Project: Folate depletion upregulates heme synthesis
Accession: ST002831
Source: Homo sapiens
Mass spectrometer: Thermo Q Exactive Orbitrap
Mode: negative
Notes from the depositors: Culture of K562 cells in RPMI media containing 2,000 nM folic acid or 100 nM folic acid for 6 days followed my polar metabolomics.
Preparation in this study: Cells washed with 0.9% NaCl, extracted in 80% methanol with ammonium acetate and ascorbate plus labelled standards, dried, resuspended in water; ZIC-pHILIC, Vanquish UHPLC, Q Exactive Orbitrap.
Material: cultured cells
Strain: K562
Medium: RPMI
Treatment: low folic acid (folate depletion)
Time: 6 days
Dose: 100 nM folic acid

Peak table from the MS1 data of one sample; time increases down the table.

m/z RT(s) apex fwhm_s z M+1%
263.004 262 1.1e5 10 - -
439.099 263 3.4e5 17 1 20
330.083 263 1.4e5 41 - -
347.073 263 9.4e4 11 - -
192.051 264 6.2e5 13 - -
159.030 264 4.8e5 15 - -
142.996 264 4.6e5 19 - -
232.046 264 4.5e5 27 - -
350.109 264 3.9e5 11 1 13
75.011 264 3.8e5 13 - -
241.035 264 3.4e5 4 - -
228.015 264 2.2e5 12 - -
85.027 264 2.1e5 9 - -
74.991 264 1.8e5 19 - -
329.063 264 1.6e5 37 - -
415.052 264 1.4e5 5 - -
370.078 264 1.2e5 12 - -
314.091 264 9.2e4 13 - -
292.067 264 8.8e4 30 - -
413.037 264 8.8e4 6 - -
340.031 264 8.5e4 10 - -
282.062 264 8.4e4 10 - -
297.025 264 8.3e4 5 - -
269.030 266 8.1e5 11 1 10
206.067 266 6.6e5 26 - -
271.057 266 5.3e5 11 - -
253.046 266 3.7e5 11 - -
132.012 266 3.3e5 13 - -
251.041 266 2.4e5 15 - -
146.082 266 1.9e5 11 - -
115.999 266 1.9e5 9 - -
214.072 266 1.9e5 19 - -
396.057 266 1.8e5 10 - -
127.001 266 1.7e5 11 - -
323.062 266 1.3e5 16 - -
334.059 266 1.3e5 10 - -
231.032 266 1.2e5 9 - -
191.019 266 1.1e5 15 - -
262.056 266 1.1e5 18 - -
218.067 266 1.1e5 11 - -
